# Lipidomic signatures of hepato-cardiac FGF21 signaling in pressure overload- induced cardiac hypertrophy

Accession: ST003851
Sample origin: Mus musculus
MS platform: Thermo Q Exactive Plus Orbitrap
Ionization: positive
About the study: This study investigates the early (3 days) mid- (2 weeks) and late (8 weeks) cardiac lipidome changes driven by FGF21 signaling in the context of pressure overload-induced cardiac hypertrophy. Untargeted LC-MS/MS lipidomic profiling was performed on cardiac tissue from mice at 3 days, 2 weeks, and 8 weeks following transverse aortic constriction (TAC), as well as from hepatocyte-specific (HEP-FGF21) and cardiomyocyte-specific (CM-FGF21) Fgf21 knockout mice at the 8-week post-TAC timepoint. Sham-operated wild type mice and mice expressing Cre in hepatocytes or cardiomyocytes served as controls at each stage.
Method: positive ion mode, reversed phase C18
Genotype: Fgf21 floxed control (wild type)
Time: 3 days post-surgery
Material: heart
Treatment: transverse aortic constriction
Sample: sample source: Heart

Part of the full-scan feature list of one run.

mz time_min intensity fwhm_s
455.4205 3.55 6.7e5 5
702.2138 3.55 5.8e5 4
469.4362 3.55 3.3e5 4
154.1225 3.55 1.4e5 5
774.5645 3.55 1.3e5 6
759.5646 3.55 1.2e5 4
410.3625 3.57 1.2e6 5
668.5674 3.57 5.3e5 5
606.4494 3.57 2.4e5 7
756.6194 3.57 1.4e5 4
484.4361 3.60 2.6e5 9
705.5779 3.60 1.1e5 4
510.4520 3.61 8.8e4 7
213.1905 3.61 7.9e4 47
464.3737 3.62 8.7e4 21
860.5445 3.70 2.4e5 5
361.2734 3.70 1.8e5 5
865.5000 3.70 1.2e5 5
338.3413 3.71 1.5e6 5
712.5941 3.71 2.1e5 4
410.3180 3.72 1.3e5 4
624.5418 3.74 6.9e5 4
886.5604 3.76 1.6e5 5
891.5159 3.76 8.4e4 4
387.2894 3.78 1.2e5 4
473.2649 3.79 2.1e5 49
176.1393 3.79 9.1e4 61
434.2748 3.79 7.7e4 184
390.2847 3.80 7.6e4 207
422.2750 3.80 6.9e4 135
217.1046 3.80 6.6e4 44
836.5446 3.82 1.1e6 5
337.2733 3.82 9.9e5 5
385.2738 3.82 8.0e5 5
841.4999 3.82 5.9e5 5
864.5758 3.82 3.2e5 5
819.5181 3.82 2.2e5 5
863.4817 3.82 2.0e5 5
878.5916 3.82 1.9e5 4
920.6384 3.82 1.3e5 5
784.5285 3.82 9.8e4 8
906.6226 3.82 8.8e4 5
801.5077 3.83 8.6e4 6
420.2955 3.83 7.1e4 233
402.2485 3.83 6.7e4 233
673.5286 3.84 9.3e4 5
525.4996 3.85 6.6e4 3
521.4318 3.87 1.8e5 4
511.4839 3.87 1.3e5 4
424.3786 3.87 9.8e4 6
665.5106 3.88 1.3e5 6
593.4894 3.88 9.2e4 4
826.5391 3.89 2.0e5 8
668.5679 3.91 2.1e5 5
844.5492 3.91 8.3e4 7
580.5157 3.95 8.8e5 5
488.8819 3.97 8.4e4 4
822.5651 3.99 1.6e5 18
810.5438 4.01 1.5e5 7
962.7409 4.03 1.1e6 5
321.5848 4.03 4.7e5 5
361.2734 4.03 1.4e5 5
817.4999 4.03 1.0e5 5
838.5601 4.04 1.4e5 10
594.4498 4.04 1.3e5 7
195.1228 4.05 1.4e5 17
385.2735 4.06 1.2e5 6
750.5648 4.06 1.1e5 6
886.5601 4.06 9.7e4 4
387.2891 4.08 1.0e5 7
344.2944 4.08 8.8e4 4
856.5128 4.09 1.2e5 9
612.1638 4.09 1.1e5 7
498.4521 4.09 7.0e4 13
336.2596 4.11 8.3e5 5
195.1227 4.11 1.4e5 14
624.5412 4.14 2.1e5 5
801.5528 4.14 1.6e5 4
829.5841 4.14 1.0e5 4
828.5641 4.14 9.7e4 4
830.5895 4.15 9.3e4 7
337.2730 4.17 1.0e6 6
788.5440 4.17 4.3e5 6
793.4995 4.17 3.0e5 6
816.5753 4.17 1.5e5 6
771.5176 4.17 1.4e5 6
815.4814 4.17 1.3e5 6
882.5284 4.17 1.2e5 9
753.5069 4.17 7.0e4 5
872.6381 4.17 6.9e4 4
766.4812 4.20 8.3e4 6
536.4889 4.21 7.2e5 4
776.5810 4.22 1.3e5 6
802.5387 4.25 1.7e6 7
824.5207 4.25 1.3e5 7
852.5543 4.27 8.4e5 7
496.4726 4.27 2.4e5 5
796.5491 4.29 1.3e5 6
832.5121 4.32 1.2e5 12
413.3089 4.33 6.6e4 3
1006.7661 4.35 1.5e6 6
336.2595 4.35 3.0e5 6
900.5593 4.35 1.2e5 6
905.5145 4.35 7.9e4 6
623.5032 4.36 1.6e5 5
608.4647 4.36 6.9e4 6
597.4874 4.36 6.7e4 5
850.5955 4.37 7.2e4 14
752.5224 4.39 1.9e5 10
195.1225 4.39 1.6e5 6
340.3203 4.40 4.8e5 5
737.6032 4.40 1.1e5 5
848.5793 4.40 8.9e4 10
691.5379 4.41 1.1e5 6
787.5957 4.42 2.9e5 6
580.5141 4.42 1.5e5 5
836.5430 4.42 7.3e4 7
412.3056 4.44 7.4e5 6
195.1226 4.44 1.5e5 9
823.6046 4.46 1.6e6 6
514.5346 4.46 6.6e5 7
693.5413 4.46 3.8e5 5
446.3111 4.46 8.2e4 206
850.5356 4.47 5.7e5 8
776.2327 4.47 2.9e5 5
803.2437 4.47 8.4e4 3
935.5137 4.47 7.9e4 8
760.4918 4.48 7.9e4 7
618.4651 4.49 3.6e5 5
599.5038 4.49 2.8e5 6
876.5598 4.49 2.0e5 6
632.4807 4.49 2.0e5 4
810.5075 4.49 1.9e5 6
881.5152 4.49 1.2e5 6
576.4188 4.49 9.0e4 4
859.5328 4.49 8.9e4 6
475.2975 4.49 8.6e4 4
728.5229 4.51 3.0e5 10
522.4649 4.53 1.4e6 5
536.4806 4.53 9.4e5 5
435.3597 4.53 5.3e5 5
480.4178 4.53 2.7e5 5
494.4333 4.53 1.5e5 4
838.5597 4.55 5.9e5 6
339.2889 4.55 5.1e5 7
492.4623 4.55 4.9e5 5
385.2735 4.55 3.6e5 7
843.5152 4.55 2.4e5 7
866.5909 4.55 1.7e5 11
821.5336 4.55 1.0e5 6
865.4970 4.55 9.8e4 6
752.5383 4.57 2.7e5 5
710.4911 4.57 1.8e5 5
766.5539 4.57 1.4e5 5
612.4839 4.57 6.6e4 4
723.4865 4.58 1.5e5 6
806.5699 4.58 1.1e5 97
724.5071 4.58 9.0e4 5
647.4227 4.58 7.6e4 4
717.5550 4.60 1.2e6 6
739.5367 4.60 1.6e5 6
608.4656 4.63 8.8e5 9
195.1226 4.63 1.4e5 6
806.5343 4.63 7.3e4 8
630.4472 4.63 7.2e4 8
807.5735 4.63 6.6e4 74
525.4994 4.64 7.3e5 4
438.3940 4.64 4.8e5 7
539.5151 4.64 3.8e5 4
483.4522 4.64 2.6e5 5
497.4678 4.64 1.4e5 4
863.5555 4.68 9.6e4 7
933.6324 4.68 9.5e4 8
891.5858 4.68 7.1e4 7
808.4888 4.71 5.5e5 6
901.5576 4.71 5.2e5 11
512.4672 4.71 2.1e5 12
830.4708 4.71 1.5e5 7
936.6222 4.71 1.3e5 5
916.5245 4.71 8.5e4 7
900.5299 4.71 7.5e4 4
472.4357 4.73 5.3e5 5
894.6000 4.73 5.2e5 6
427.3778 4.73 4.4e5 5
816.5535 4.73 3.0e5 9
486.4513 4.73 2.3e5 5
776.5205 4.73 1.8e5 9
514.4828 4.73 1.6e5 5
444.4042 4.73 1.4e5 5
985.5288 4.73 1.1e5 6
425.4906 4.73 1.1e5 128
528.4985 4.73 9.2e4 4
479.3703 4.73 8.2e4 4
376.3127 4.74 1.3e6 5
429.3723 4.74 7.3e5 4
849.6116 4.74 6.7e4 6
826.5355 4.77 3.2e5 8
808.5849 4.77 7.4e4 9
198.1488 4.77 7.1e4 269
850.5743 4.79 2.9e5 9
